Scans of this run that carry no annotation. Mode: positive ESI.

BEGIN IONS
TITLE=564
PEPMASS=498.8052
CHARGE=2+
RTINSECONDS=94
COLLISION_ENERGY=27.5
81.0706 8
84.0815 7
123.1173 37
159.0655 12
164.9209 22
202.1079 27
216.1235 100
265.1229 30
284.1863 11
284.6838 32
285.1845 11
291.1942 12
298.2032 9
391.7443 32
392.2456 9
485.2865 12
498.8050 8
699.4070 10
END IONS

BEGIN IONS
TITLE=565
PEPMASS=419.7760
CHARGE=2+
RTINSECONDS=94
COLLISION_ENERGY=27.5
81.0706 15
84.0815 20
123.1173 68
135.1171 24
140.1437 26
171.1258 20
191.1800 13
195.1232 23
202.1078 59
212.1649 17
216.1235 79
258.1703 13
284.1865 13
312.7151 100
313.2166 32
341.2440 21
419.7758 31
541.3499 24
END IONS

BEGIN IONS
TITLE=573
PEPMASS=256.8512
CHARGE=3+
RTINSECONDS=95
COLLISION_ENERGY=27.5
57.0708 10
62.0609 12
66.3547 10
81.0707 23
85.0656 12
95.0862 10
96.9634 8
102.0919 100
123.1172 59
140.0685 11
143.0942 13
164.6098 8
193.1390 90
193.6406 9
202.1078 41
234.1778 7
302.1968 58
345.2389 24
END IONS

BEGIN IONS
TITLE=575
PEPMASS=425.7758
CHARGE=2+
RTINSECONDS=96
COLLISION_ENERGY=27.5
66.4191 33
80.9487 21
81.0707 18
84.0815 17
89.0604 27
123.1172 77
133.0864 20
184.1337 35
202.1079 81
207.1495 46
219.1750 47
284.1863 17
284.6838 78
285.1852 46
384.7364 100
385.2378 22
425.7756 92
485.2867 22
END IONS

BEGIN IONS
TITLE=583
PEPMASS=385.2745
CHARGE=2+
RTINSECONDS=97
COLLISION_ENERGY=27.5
62.0609 9
81.0707 7
102.0920 100
103.0952 7
123.1173 21
128.1073 4
184.1701 8
193.1391 6
202.1078 12
234.1781 9
234.6797 6
284.1862 8
285.1870 4
334.7281 11
335.2299 12
385.2742 27
585.3759 17
586.3792 11
END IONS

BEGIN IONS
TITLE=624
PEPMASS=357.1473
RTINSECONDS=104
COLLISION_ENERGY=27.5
57.0707 4
62.0799 2
80.9485 3
81.0191 3
90.9773 63
96.9623 4
96.9655 5
117.0279 2
123.1175 4
124.9177 3
129.0857 2
130.9426 2
158.8128 2
164.9212 5
220.9350 34
280.9940 2
321.1582 3
357.1478 100
END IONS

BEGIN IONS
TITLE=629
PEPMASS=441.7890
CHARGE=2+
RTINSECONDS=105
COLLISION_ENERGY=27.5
81.0706 18
102.0920 100
123.1173 69
184.1337 18
184.1701 18
202.1079 47
216.1236 100
234.1783 29
284.1865 23
284.6838 34
291.1943 15
334.7283 77
335.2300 26
357.1476 15
391.7447 18
441.7889 36
485.2874 20
585.3763 23
END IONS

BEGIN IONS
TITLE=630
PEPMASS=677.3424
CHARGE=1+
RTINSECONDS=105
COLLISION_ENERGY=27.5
96.9631 2
371.1587 2
399.1540 6
649.3474 31
677.3424 100
END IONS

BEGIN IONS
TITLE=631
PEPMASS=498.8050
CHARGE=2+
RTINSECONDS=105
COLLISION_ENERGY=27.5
81.0707 9
84.0815 9
96.9641 8
123.1173 40
159.0655 8
164.9209 38
184.1338 13
202.1079 32
216.1236 100
284.1863 12
284.6839 40
285.1844 8
291.1939 14
294.8791 13
298.2025 9
391.7444 45
485.2876 17
699.4083 13
END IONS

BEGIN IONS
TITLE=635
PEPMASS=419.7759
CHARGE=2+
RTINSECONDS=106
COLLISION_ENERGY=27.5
81.0706 16
84.0815 18
96.9628 14
123.1173 59
133.0864 15
135.1172 24
140.1437 25
171.1257 20
195.1234 33
202.1079 54
212.1647 16
216.1236 75
258.1707 13
312.7151 100
313.2172 28
341.2445 16
419.7754 33
541.3498 23
END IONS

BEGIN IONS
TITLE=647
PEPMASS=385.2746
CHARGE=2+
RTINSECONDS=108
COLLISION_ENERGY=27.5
62.0609 7
81.0706 6
84.0815 5
102.0919 100
103.0953 7
123.1172 22
128.1075 5
164.9209 4
184.1701 8
193.1389 4
202.1078 13
234.1780 12
284.1860 9
334.7282 10
335.2298 12
385.2737 27
585.3756 17
586.3788 10
END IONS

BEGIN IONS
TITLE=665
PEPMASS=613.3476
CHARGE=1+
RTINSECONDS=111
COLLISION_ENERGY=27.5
83.0867 1
90.0970 1
96.9639 4
164.9206 2
180.8951 1
316.0051 1
323.0103 1
335.1592 2
357.1475 2
441.2375 2
461.7998 1
498.7058 1
603.2532 1
613.3474 100
END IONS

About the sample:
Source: Homo sapiens
Mass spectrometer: Thermo Q Exactive Orbitrap
Clinical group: healthy
Extract: acetonitrile phase (polar lipids)
Material: adipose tissue
Sample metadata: extraction phase: ACN; chromatography: Reversed phase; Thermo Accucore C18 (150 x 2.1mm,2.6um); sample source: Gluteal WAT
Dataset: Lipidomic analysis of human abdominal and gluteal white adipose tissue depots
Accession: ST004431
